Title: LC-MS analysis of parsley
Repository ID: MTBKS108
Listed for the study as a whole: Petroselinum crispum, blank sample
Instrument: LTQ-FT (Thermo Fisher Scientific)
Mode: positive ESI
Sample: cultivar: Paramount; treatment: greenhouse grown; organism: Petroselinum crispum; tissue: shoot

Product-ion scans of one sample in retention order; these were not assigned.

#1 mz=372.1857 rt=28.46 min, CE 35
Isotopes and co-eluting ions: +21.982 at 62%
164.0599 179
166.9576 39
210.1303 999
226.0151 34
258.9314 47
276.8668 32
279.2535 45
286.0694 34
290.7462 52
295.2839 71
296.8419 28
327.9059 32
335.8611 31
344.1756 53
353.4204 92
354.2025 205
363.4081 47
366.1906 61

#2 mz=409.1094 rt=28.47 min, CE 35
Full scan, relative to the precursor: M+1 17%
211.1009 119
213.1416 63
228.2115 63
232.9872 90
246.0265 78
247.0635 999
261.2554 485
290.3228 247
291.0070 602
309.2242 80
337.1964 77
351.1900 158
365.3781 64
373.2726 113
379.0294 189
390.1688 138
391.2112 174
400.1777 343

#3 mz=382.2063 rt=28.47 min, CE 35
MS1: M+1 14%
122.1398 129
167.9238 481
185.0389 140
220.0019 327
243.2362 97
265.0152 112
279.9861 155
281.2238 150
291.2715 115
294.2203 115
312.3825 111
347.7227 155
359.7610 163
365.2846 999
366.1692 177
367.2215 151
368.1660 359
374.4436 119

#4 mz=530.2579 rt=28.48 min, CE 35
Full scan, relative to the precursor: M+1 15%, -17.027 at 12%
166.0547 999
167.1166 38
293.1277 37
368.1940 21
511.9539 132

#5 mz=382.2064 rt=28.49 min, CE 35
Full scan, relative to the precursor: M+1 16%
136.9488 191
149.0789 62
166.8754 750
218.0427 114
220.0687 999
234.8334 44
236.0970 52
253.1990 75
293.0563 208
328.0034 69
329.0222 44
331.9478 50
333.1661 52
335.1750 63
346.3326 114
346.9976 163
364.1837 629
365.0490 69

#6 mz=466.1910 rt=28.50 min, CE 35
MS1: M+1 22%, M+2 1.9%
162.1081 68
269.8817 60
286.2716 111
287.2134 90
303.9684 42
304.9785 51
318.1960 51
319.1940 95
337.1307 132
346.1538 62
373.0728 43
376.0108 64
390.9953 999
392.2732 66
412.3794 65
430.2724 59
448.1857 217
457.3550 67

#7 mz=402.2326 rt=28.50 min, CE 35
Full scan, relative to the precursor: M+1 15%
133.0555 37
195.0492 999

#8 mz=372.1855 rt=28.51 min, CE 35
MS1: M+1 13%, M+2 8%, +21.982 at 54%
121.8363 90
124.0405 43
144.1850 39
164.9630 42
192.0616 74
207.9951 34
210.1564 999
225.1008 48
242.9562 49
248.2995 45
259.3150 40
294.8124 59
326.0421 63
328.4040 34
336.0998 127
354.1675 240
355.1082 158
363.8897 172

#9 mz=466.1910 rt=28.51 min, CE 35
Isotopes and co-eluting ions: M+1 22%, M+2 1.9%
270.1647 34
287.1254 60
291.0991 29
304.7639 75
305.3756 45
308.0658 26
320.2888 72
338.2715 47
349.1247 96
373.9395 56
392.0902 999
393.2807 39
413.6938 28
421.1616 47
423.1885 29
431.2328 59
448.7308 33
449.3356 160

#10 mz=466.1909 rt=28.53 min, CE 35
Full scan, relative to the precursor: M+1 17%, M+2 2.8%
231.0240 65
284.1561 43
303.6729 72
304.3078 58
318.9980 117
345.2281 37
370.3548 55
390.9889 999
393.9484 51
394.9978 48
404.2668 51
406.0118 64
412.3951 103
413.1016 60
430.1040 64
430.9008 53
448.2283 192
457.1357 54

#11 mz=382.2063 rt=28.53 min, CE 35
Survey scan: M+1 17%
151.8235 69
166.9176 415
217.0399 55
218.1228 362
219.1811 133
220.1687 999
235.0668 47
292.9642 61
297.9211 51
307.0340 45
328.7438 92
338.2548 120
339.8062 56
346.8436 265
350.2296 52
364.1971 994
367.8958 53
373.1121 84

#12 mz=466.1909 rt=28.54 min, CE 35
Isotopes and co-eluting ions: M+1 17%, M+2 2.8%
285.2167 21
291.0425 29
305.1987 46
320.1176 75
335.2939 23
347.1823 23
349.1395 163
364.2345 52
374.2248 66
392.1101 999
395.3295 34
401.0537 23
423.2211 69
431.0594 70
449.1246 68

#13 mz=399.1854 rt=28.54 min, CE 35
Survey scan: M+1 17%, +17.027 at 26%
173.1971 162
187.9397 110
219.0848 68
237.2084 999
241.7346 173
247.1727 68
267.1925 143
280.0370 100
281.2179 146
301.1515 101
337.1835 118
346.0187 62
356.3030 94
363.3610 67
380.7001 191
381.3046 257
389.6696 140
392.8386 104

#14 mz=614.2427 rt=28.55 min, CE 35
173.0121 219
203.2250 166
215.1699 293
233.0226 273
250.9311 839
258.0318 161
263.2190 260
268.7332 210
298.2204 165
305.1716 271
341.2465 116
359.0424 274
376.9763 358
395.2167 264
412.3177 111
413.0123 783
464.1575 151
596.1451 999

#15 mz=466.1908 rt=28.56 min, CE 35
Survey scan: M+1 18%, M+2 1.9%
160.8640 67
162.0203 45
169.1038 59
268.8610 72
304.1500 143
319.0387 164
337.0921 120
348.2086 67
373.0126 65
384.7987 65
391.1120 999
395.1346 64
400.2799 61
412.9960 43
430.2245 179
446.2095 69
448.2377 412
450.2220 53

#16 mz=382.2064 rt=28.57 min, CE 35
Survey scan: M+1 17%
154.8859 135
167.0946 259
200.0328 147
202.9789 158
217.0446 317
218.1917 132
220.1718 997
235.1205 228
253.0474 359
284.1267 120
299.0675 371
302.1219 139
336.1486 147
339.4026 120
346.3972 360
354.2719 124
364.2661 999
373.0460 147

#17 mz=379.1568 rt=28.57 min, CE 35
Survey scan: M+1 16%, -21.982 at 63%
217.1270 999
218.1891 22

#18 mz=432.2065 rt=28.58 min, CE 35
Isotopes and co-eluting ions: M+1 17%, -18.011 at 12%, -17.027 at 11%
166.1115 23
224.1366 21
252.2374 138
253.0405 319
259.0100 29
270.0837 62
282.7817 999
295.1302 35
303.0631 34
343.2337 31
413.4932 73
414.2398 110
414.8551 212
422.9984 37

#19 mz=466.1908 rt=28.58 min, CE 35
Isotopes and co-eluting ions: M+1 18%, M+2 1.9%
162.1953 31
179.0670 28
287.1542 23
305.1303 72
320.1681 35
321.1302 33
349.1806 173
373.9862 59
376.3823 21
392.0188 999
423.1853 28
431.1216 93
449.0334 92
449.9717 36
458.4611 36

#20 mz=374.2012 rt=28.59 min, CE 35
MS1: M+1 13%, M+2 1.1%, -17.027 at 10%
128.8599 31
133.0585 48
195.0516 919
196.0591 999
213.0953 44
262.1241 351
271.0403 23
315.1085 28
341.1456 33
345.2436 22
357.1866 347
357.9800 586
366.0157 68

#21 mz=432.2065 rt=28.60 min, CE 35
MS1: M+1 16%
166.0234 23
208.9387 23
228.1814 22
251.9972 74
252.8569 427
258.8760 32
270.1312 131
277.0134 20
280.9539 57
281.9966 248
282.6985 999
284.9268 22
294.9617 50
413.4592 25
414.3741 268
415.1344 71
422.8553 27

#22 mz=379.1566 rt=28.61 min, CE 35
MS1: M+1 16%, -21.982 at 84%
217.0416 999
218.1099 25

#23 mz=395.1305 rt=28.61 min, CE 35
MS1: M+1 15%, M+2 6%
230.1436 199
231.1325 152
231.9448 317
233.0089 755
234.2065 530
249.1370 138
250.0428 270
265.1488 176
266.0836 274
267.1710 999
290.9106 130
294.1984 157
324.1367 298
334.0454 137
360.1916 242
372.8407 357
378.3427 558
386.7281 185

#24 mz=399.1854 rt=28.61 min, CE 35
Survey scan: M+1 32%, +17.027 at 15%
169.9943 70
218.8829 50
234.2502 44
236.0615 495
237.0486 999
250.2033 47
280.9246 105
286.2725 96
299.0060 58
311.0261 40
313.0715 44
323.8334 40
339.0647 72
343.0186 125
367.2238 62
371.3916 42
381.3082 300
381.9847 54

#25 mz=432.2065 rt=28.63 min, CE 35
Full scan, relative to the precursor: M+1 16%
166.0609 34
252.0990 40
252.8541 388
270.0456 72
282.7590 999
294.8354 26
413.8047 128
414.6764 365

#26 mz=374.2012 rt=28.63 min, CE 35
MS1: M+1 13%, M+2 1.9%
195.1019 756
196.1385 999
213.1342 66
259.2644 53
262.1393 168
267.0501 22
288.8912 36
312.7928 23
315.1382 40
317.9197 21
326.2235 42
339.0259 64
356.7642 126
357.7811 638
360.9170 34
365.8066 26

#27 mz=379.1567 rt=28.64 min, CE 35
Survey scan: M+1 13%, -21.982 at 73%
217.0889 999
218.1516 23

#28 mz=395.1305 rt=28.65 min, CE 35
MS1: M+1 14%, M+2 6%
198.1581 141
232.8704 657
234.1682 213
239.9232 140
248.1180 202
249.1335 669
250.1151 240
259.0563 223
264.9872 198
266.0301 439
267.2054 999
325.2577 151
359.1560 128
360.1384 280
373.3657 131
377.0962 383
378.2314 829
378.9803 281

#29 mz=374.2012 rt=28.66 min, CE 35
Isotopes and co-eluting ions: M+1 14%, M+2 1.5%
132.9367 39
155.1069 30
193.2089 44
195.0742 767
196.1531 999
198.1241 31
210.9601 36
213.1432 191
227.9256 48
260.1094 42
262.1341 404
283.1569 57
295.0365 51
315.2719 52
321.0485 45
340.3581 42
357.0158 452
357.9917 599

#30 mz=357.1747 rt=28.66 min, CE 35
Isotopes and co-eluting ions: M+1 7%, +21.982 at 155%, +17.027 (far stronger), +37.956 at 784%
185.0459 102
191.0976 58
195.2174 168
225.0446 142
239.0295 143
251.9965 90
255.2748 78
266.9471 57
270.2191 77
293.9680 134
295.1796 65
311.0659 93
312.8954 71
321.1718 227
338.3387 159
339.1986 999
341.9977 162
345.2213 110
